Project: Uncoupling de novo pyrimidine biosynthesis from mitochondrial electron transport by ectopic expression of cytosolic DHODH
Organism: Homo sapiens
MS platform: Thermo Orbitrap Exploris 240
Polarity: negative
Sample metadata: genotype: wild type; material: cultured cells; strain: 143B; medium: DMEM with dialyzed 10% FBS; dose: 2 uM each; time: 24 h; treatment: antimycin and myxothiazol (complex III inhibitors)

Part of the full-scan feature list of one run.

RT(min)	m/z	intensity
9.57	477.992	3.0e5
9.59	361.028	7.0e5
9.59	168.981	3.0e5
9.59	402.921	1.8e5
9.59	166.994	1.7e5
9.59	103.999	1.5e5
9.60	370.978	7.0e5
9.60	241.217	2.8e5
9.60	102.056	1.7e5
9.62	130.087	1.7e5
9.63	305.069	3.3e5
9.63	284.911	2.6e5
9.63	338.066	1.9e5
9.63	184.961	1.8e5
9.63	289.068	1.5e5
9.63	213.150	1.3e5
9.65	96.960	1.3e6
9.65	269.249	2.5e5
9.65	199.134	2.0e5
9.66	611.144	1.3e6
9.66	282.953	4.8e5
9.66	709.121	2.8e5
9.68	667.064	1.3e6
9.68	273.003	7.2e5
9.68	333.029	3.0e5
9.68	765.041	2.7e5
9.68	283.257	1.2e5
9.71	174.947	2.1e5
9.73	434.863	5.3e5
9.73	197.895	5.2e5
9.73	178.884	3.9e5
9.73	336.887	3.1e5
9.73	194.906	2.4e5
9.73	113.024	2.3e5
9.74	68.996	2.1e5
9.76	588.075	4.0e5
9.76	143.108	1.5e5
9.77	101.024	5.8e5
9.77	89.043	1.7e5
9.77	767.035	1.5e5
9.79	275.088	1.7e5
9.81	239.140	2.8e5
9.81	238.910	1.8e5
9.81	133.014	1.6e5
9.82	198.918	3.0e5
9.82	90.971	2.3e5
9.82	271.228	1.6e5
9.84	229.046	2.4e5
9.84	71.014	2.0e5
9.85	266.900	1.0e6
9.85	216.928	9.5e5
9.85	194.927	4.2e5
9.85	88.988	3.2e5
9.87	334.957	4.6e5
9.87	128.997	2.3e5
9.88	128.035	9.7e5
9.88	226.864	4.8e5
9.88	216.919	4.6e5
9.88	261.073	3.5e5
9.88	344.028	2.1e5
9.88	266.938	1.8e5
9.90	166.975	1.7e6
9.90	247.057	6.7e5
9.90	138.971	4.6e5
9.90	359.001	2.5e5
9.90	174.937	2.0e5
9.92	98.967	1.4e6
9.92	176.926	6.2e5
9.92	184.961	2.3e5
9.93	82.030	3.1e5
9.93	134.047	2.2e5
9.95	143.071	2.5e5
9.96	482.961	1.6e6
9.96	275.017	1.3e6
9.96	196.885	3.8e5
9.96	392.872	1.7e5
9.98	372.984	9.7e5
9.98	61.000	7.3e5
9.98	98.956	5.0e5
9.98	185.082	2.1e5
9.99	216.909	2.0e6
9.99	272.924	5.9e5
9.99	195.927	4.4e5
9.99	196.932	3.1e5
9.99	118.942	1.9e5
10.01	196.923	1.6e6
10.01	336.859	4.0e5
10.01	218.905	3.3e5
10.03	60.987	7.7e5
10.03	288.987	7.6e5
10.03	68.996	1.6e5
10.06	98.967	1.0e6
10.06	129.019	6.9e5
10.06	85.030	3.4e5
10.07	192.023	1.8e6
10.07	173.009	1.5e6
10.07	314.896	2.3e5
10.09	88.040	2.3e5
10.10	111.009	1.2e6
10.10	194.946	4.1e5
10.10	213.150	1.8e5
10.12	157.025	1.9e5
10.13	442.016	7.0e5
10.13	176.936	2.3e5
10.15	73.030	5.2e5
10.17	338.988	1.4e6
10.18	604.070	1.0e6
10.18	481.977	4.2e5
10.18	216.928	3.9e5
10.18	360.970	3.1e5
10.18	306.077	2.9e5
10.18	238.910	2.2e5
10.20	101.061	1.5e6
10.20	226.865	4.0e5
10.20	157.087	2.3e5
10.20	61.005	1.6e5
10.21	161.046	2.2e5
10.23	134.895	1.0e6
10.23	294.916	2.0e5
10.24	61.988	2.2e6
10.24	285.271	2.6e5
10.26	368.999	3.7e5
10.28	130.033	2.4e5
10.28	134.047	2.2e5
10.28	287.071	2.1e5
10.28	213.186	1.9e5
10.29	82.030	2.0e5
10.31	402.045	2.1e6
10.31	609.164	6.4e5
10.31	501.980	2.5e5
10.31	305.076	2.1e5
10.31	199.134	1.5e5
10.31	143.071	1.3e5
10.32	404.003	1.9e6
10.32	326.061	1.0e6
10.32	446.019	2.9e5
10.34	286.068	2.0e6
10.34	707.141	2.5e5
10.35	424.037	5.4e5
10.35	253.217	4.5e5
10.35	348.042	2.8e5
10.37	480.042	4.5e5
10.37	522.014	3.3e5
10.37	163.062	2.7e5
10.37	157.087	1.9e5
10.37	89.043	1.5e5
10.38	432.970	2.7e5
10.38	198.918	2.1e5
10.40	194.906	1.4e6
10.42	166.054	5.6e5
10.42	176.936	2.6e5
10.42	422.087	2.3e5
10.42	128.997	2.1e5
10.42	136.962	2.0e5
10.42	166.994	1.8e5
10.43	297.243	2.9e5
10.43	368.999	2.3e5
10.45	399.009	2.2e5
10.46	100.986	2.8e5
10.48	281.249	2.8e5
10.48	184.961	2.1e5
10.49	195.906	1.7e5
10.49	158.944	1.6e5
10.51	162.982	2.1e5
10.51	118.952	1.8e5
10.52	157.123	2.4e5
10.52	316.897	1.8e5
10.52	251.042	1.7e5
10.54	154.062	2.5e5
10.56	294.915	1.9e5
10.57	143.108	1.6e5
10.59	601.009	4.8e5
10.60	581.032	4.3e5
10.60	143.071	2.7e5
10.62	226.864	5.1e5
10.62	271.473	3.7e5
10.62	194.946	3.6e5
10.62	544.954	2.9e5
10.62	559.930	2.9e5
10.62	579.899	2.5e5
10.62	68.996	1.6e5
10.62	199.134	1.5e5
10.63	288.448	2.5e5
10.65	543.965	1.1e6
10.65	61.000	6.2e5
10.65	64.337	3.9e5
10.65	565.947	3.0e5
10.65	442.016	2.3e5
10.65	213.149	1.3e5
10.66	196.895	1.9e6
10.66	543.952	1.1e6
10.66	641.943	5.5e5
10.66	577.903	4.7e5
10.66	619.960	3.0e5
10.66	561.489	2.8e5
10.66	216.854	2.6e5
10.66	274.882	2.4e5
10.66	697.947	2.0e5
10.66	622.990	1.3e5
10.68	532.968	4.3e5
10.68	197.895	2.8e5
10.68	545.950	2.3e5
10.68	115.004	1.5e5
10.68	560.933	1.3e5
10.70	578.901	4.6e5
10.71	274.872	2.0e5
10.73	88.040	1.4e5
10.74	128.997	1.9e5
10.74	168.989	1.2e5
10.76	271.228	1.8e5
10.77	89.043	1.4e5
10.80	134.047	2.6e5
10.80	269.249	2.1e5
10.80	157.087	1.7e5
10.82	100.986	2.5e5
10.84	153.067	3.1e5
10.84	184.961	2.5e5
10.84	71.014	1.6e5
10.85	156.946	3.4e5
10.87	237.134	2.6e5
10.87	199.000	1.5e5
10.88	306.077	2.2e5
10.88	238.910	1.8e5
10.91	293.176	1.9e5
10.93	80.965	3.9e5
10.95	87.045	2.0e5
10.96	68.996	1.8e5
10.96	224.916	1.7e5
10.96	90.934	1.6e5
10.98	196.939	7.6e5
11.01	237.124	5.4e5
11.01	134.047	1.6e5
11.01	115.004	1.5e5
11.02	113.024	1.6e5
11.05	392.892	1.7e5
11.09	194.906	2.2e6
11.09	134.895	7.3e5
11.09	117.929	3.1e5
11.09	213.150	1.5e5
11.10	96.960	2.4e5
11.10	118.952	1.9e5
11.12	88.040	1.9e5
11.12	162.982	1.6e5
11.13	91.022	6.8e5
11.13	171.103	4.5e5
11.13	225.007	2.5e5
11.15	227.992	4.1e5
11.16	128.997	2.3e5
11.16	236.931	2.0e5
11.16	229.988	2.0e5
11.18	226.863	5.3e5
11.18	82.030	2.1e5
11.18	185.155	2.0e5
11.21	131.035	1.8e5
11.23	239.140	2.6e5
11.23	185.091	2.1e5
11.24	269.249	1.6e5
11.26	302.052	1.2e6
11.26	154.062	7.4e5
11.26	145.098	5.2e5
11.26	392.892	2.4e5
11.27	365.025	2.5e5
11.29	157.123	2.5e5
11.29	90.971	2.3e5
11.29	176.961	1.2e5
11.30	98.967	7.6e5
11.30	343.043	5.4e5
11.32	294.915	5.8e5
11.32	84.009	2.8e5
11.33	96.009	1.5e5
11.35	226.863	5.1e5
11.35	257.240	3.6e5
11.35	256.240	1.8e5
11.35	68.996	1.6e5
11.38	306.076	2.5e5
11.38	394.871	1.9e5
11.40	100.986	2.2e5
11.40	285.271	1.8e5
11.41	112.986	8.0e5
11.41	281.161	2.0e5
11.43	492.861	3.3e5
11.43	143.071	2.3e5
11.43	213.186	1.3e5
11.44	237.134	2.6e5
11.48	60.986	6.1e5
11.48	316.897	3.6e5
11.49	194.906	1.4e6
11.51	210.992	1.7e5
11.51	89.043	1.2e5
11.52	134.895	4.8e5
11.52	195.906	2.3e5
11.52	85.029	1.8e5
11.54	128.997	2.4e5
11.55	185.082	2.2e5
11.57	216.854	5.3e5
11.59	272.924	1.4e5
11.60	191.020	1.2e6
11.60	197.895	2.2e5
11.60	248.887	1.7e5
11.62	196.895	1.5e6
11.62	492.861	2.6e5
11.62	272.887	1.9e5
11.62	134.047	1.8e5
11.63	96.970	1.9e6
11.63	470.879	3.6e5
11.65	226.862	5.3e5
11.65	505.978	1.6e5
11.66	102.056	2.0e5
11.66	285.271	1.7e5
11.68	237.134	1.4e5
11.69	344.318	3.2e5
11.69	96.960	1.7e5
11.71	592.830	1.9e5
11.72	61.001	5.2e5
11.72	252.934	1.6e5
11.74	115.076	1.6e5
11.76	196.976	7.8e5
11.77	112.937	1.2e6
11.77	239.140	1.8e5
11.77	374.878	1.8e5
11.79	84.009	3.2e5
11.79	185.118	2.4e5
11.79	234.936	1.9e5
11.80	61.001	5.2e5
11.80	226.863	5.2e5
11.80	116.035	1.4e5
11.82	156.946	1.3e6
11.82	157.087	2.7e5
11.82	100.986	2.2e5
11.83	60.009	6.9e5
11.83	416.866	2.0e5
11.83	269.249	1.8e5
11.85	281.249	2.6e5
11.85	227.992	2.5e5
11.85	184.961	2.3e5
11.85	249.885	2.0e5
11.87	60.986	5.7e5
11.90	89.043	1.9e5
11.90	185.155	1.6e5
11.90	199.134	1.3e5
11.93	218.921	2.6e5
11.94	272.888	2.5e5
11.94	406.840	1.9e5
11.96	96.960	3.7e5
11.96	592.830	1.6e5
11.98	157.123	2.1e5
12.01	285.271	1.6e5
12.04	234.923	4.9e5
12.04	410.849	2.2e5
12.05	237.134	1.7e5
12.07	239.140	2.1e5
12.09	226.862	5.1e5
12.09	492.861	2.2e5
12.10	157.087	1.9e5
12.12	60.981	2.6e5
12.12	256.871	1.6e5
12.13	78.959	3.6e5
12.15	184.961	2.4e5
12.16	352.924	2.1e5
12.16	252.934	1.4e5
12.18	746.812	2.7e5
12.18	94.991	1.4e5
12.19	165.041	1.6e5
12.21	416.866	1.8e5
12.22	213.186	1.6e5
12.26	344.319	2.3e5
12.26	702.848	2.0e5
12.26	269.249	1.6e5
12.26	276.880	1.3e5
12.27	226.862	5.2e5
12.27	234.936	2.8e5
12.32	60.987	6.4e5
12.33	592.830	2.0e5
12.35	157.123	1.6e5
12.35	68.996	1.6e5
12.38	199.134	2.1e5
12.40	374.878	2.5e5
12.40	184.961	1.6e5
12.41	78.959	4.3e5
12.41	60.974	2.1e5
12.43	60.986	5.5e5
12.43	227.202	5.1e5
12.43	256.240	1.8e5
12.44	237.134	1.9e5
12.46	297.243	2.0e5
12.48	163.062	2.6e5
12.48	82.030	1.3e5
12.49	272.934	4.7e5
12.49	128.997	2.5e5
12.51	272.887	2.5e5
12.51	234.936	2.0e5
12.51	213.150	2.0e5
12.52	492.861	1.6e5
12.57	185.118	2.3e5
12.60	388.867	3.4e5
12.60	248.887	2.8e5
12.62	392.876	2.4e5
12.62	234.936	1.9e5
12.63	85.029	1.9e5
12.63	185.082	1.4e5
